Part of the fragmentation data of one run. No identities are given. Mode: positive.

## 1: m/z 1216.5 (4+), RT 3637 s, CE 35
1198.8 999
1318.4 999
1397.0 851
1195.8 705
1435.2 692
1114.2 690
1567.3 686
1467.9 678
986.8 650
1189.7 648
675.2 624
1340.4 611
1434.6 589
1151.3 584
1187.8 583
1131.0 567
1707.9 548
1968.8 546
1139.0 546
1651.7 536
846.3 533
1121.6 532
1486.1 528
1114.9 525
1577.4 521
1462.4 521
1480.5 516
1261.4 507

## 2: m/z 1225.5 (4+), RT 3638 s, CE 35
1505.0 999
1476.2 544
1456.7 510
1438.3 351
1475.0 319
1364.4 295
1132.9 294
1409.8 288
1504.1 257
1192.3 250
1189.8 238
1334.3 224
1208.3 218
1735.9 214
1857.3 212
902.7 184
1498.7 184
1505.8 177
1144.3 176
1339.7 173
1442.0 173
1074.8 173
1481.0 168
1367.2 157
1419.1 156
1436.0 153
1141.7 147
1257.7 147

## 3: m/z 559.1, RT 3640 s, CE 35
541.1 999
540.4 420
513.2 299
543.3 258
530.8 234
542.2 211
550.6 162
528.2 159
531.9 157
539.0 152
411.2 137
549.9 133
516.9 131
515.7 130
514.2 128
482.3 126
493.4 117
384.6 110
491.3 110
558.8 104
487.2 101
401.1 93
536.2 92
427.1 87
537.9 85
518.0 84
512.2 82
500.7 82

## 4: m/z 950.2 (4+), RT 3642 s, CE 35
1125.2 999
925.4 501
1158.0 458
1066.9 408
1201.3 392
1091.3 336
1066.1 285
857.3 269
900.4 252
1119.2 243
968.4 240
853.7 232
1067.7 191
1158.8 187
932.9 169
939.1 168
1005.5 164
901.5 161
697.4 160
1194.5 159
834.6 157
1004.7 153
937.1 151
1230.9 149
1038.4 140
1188.7 138
1156.6 137
839.6 124

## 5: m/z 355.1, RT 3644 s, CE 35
267.0 999
284.9 150
339.0 39
337.2 27

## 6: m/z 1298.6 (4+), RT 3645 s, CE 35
1246.0 999
1510.0 773
1217.0 769
1521.9 750
1448.3 715
1029.5 710
1618.4 695
1553.4 677
1346.3 636
1651.4 612
1582.4 590
1283.9 577
1485.7 570
1058.1 559
1270.1 556
1545.6 534
1055.0 527
1257.8 523
1682.5 523
1740.1 519
1724.3 479
1101.6 472
1738.6 461
1111.6 454
1601.6 454
711.6 435
1591.4 435
1252.9 423

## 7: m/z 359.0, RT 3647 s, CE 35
341.2 999
340.5 276
270.2 234
269.0 155
313.2 92
358.9 92
327.1 85
343.1 85
245.2 70
228.7 63
317.8 57
331.3 54
271.0 51
287.1 48
323.6 44
248.2 43
288.2 41
268.0 40
342.3 39
302.2 31
350.1 30
263.3 29
339.0 27
344.9 26
283.3 26
284.3 24
299.3 23
267.1 22

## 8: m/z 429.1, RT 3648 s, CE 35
341.0 999
410.4 83
358.8 79
411.4 65
358.0 49
319.0 33
419.5 28
383.2 22

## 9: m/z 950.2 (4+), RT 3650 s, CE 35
1125.3 999
1066.9 591
1158.0 569
1066.2 330
834.6 327
925.4 316
1124.2 312
1091.5 267
857.2 260
1004.7 257
1005.5 241
897.0 225
853.5 218
1201.8 217
1201.0 217
905.9 182
997.3 178
838.6 177
697.4 177
933.7 174
1230.6 166
1231.6 152
1060.9 151
1067.8 150
900.5 147
932.6 145
1068.8 145
914.0 144

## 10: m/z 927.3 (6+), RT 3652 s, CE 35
1201.5 999
903.9 719
1179.6 705
882.4 629
1196.8 561
968.5 553
758.5 524
858.7 521
957.4 496
973.0 445
1138.4 405
1144.8 401
1157.9 368
1110.7 362
1001.4 359
900.2 350
780.0 332
911.1 323
996.7 312
1296.8 305
1144.2 301
1129.6 292
658.2 283
1009.3 279
845.6 270
1000.5 269
1182.1 259
944.1 257

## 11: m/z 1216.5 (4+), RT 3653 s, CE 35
1550.5 999
1117.3 736
1346.6 695
1193.3 681
1197.0 657
1190.2 619
1183.8 614
1429.8 610
1189.2 595
1428.1 576
1153.9 553
1623.9 538
1172.0 534
948.4 448
1295.2 423
1175.8 420
1263.0 416
1198.2 382
902.6 377
1437.0 371
1173.1 368
1159.1 359
1474.4 353
885.5 351
1843.6 333
1161.8 317
1583.6 315
1059.7 312

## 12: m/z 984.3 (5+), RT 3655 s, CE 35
932.5 999
1243.2 684
1242.5 593
1080.5 399
1050.9 256
967.8 194
1113.7 164
1193.4 150
928.4 148
1014.0 146
1125.0 115
1237.3 107
966.9 93
1051.5 86
1076.9 78
1136.1 77
911.2 77
1194.5 68
936.2 68
1075.8 68
1255.2 61
1158.7 60
1176.6 59
883.6 58
1069.4 55
588.3 54
951.8 53
963.1 51

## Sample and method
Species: Homo sapiens
Instrument: Thermo LTQ XL
Study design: In-gel proteomic characterization of pooled exercise-induced sweat to deepen coverage of the sweat protein content. Pooled sweat was separated on two SDS-PAGE gels with different loading (peptide-based vs protein-based), and gel slices were analysed.
Preparation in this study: Sweat pooled, frozen, lyophilized; SDS-PAGE in 2 gels (175 ug peptides or 2 ug protein), slices excised, in-gel digested, reversed-phase nanoLC-MS/MS (Easy-Spray PepMap) on LTQ XL.
Material: sweat
Fraction: gel slice D
Treatment: exercise on treadmill
Method: gel loaded with 2ug_Protein
Data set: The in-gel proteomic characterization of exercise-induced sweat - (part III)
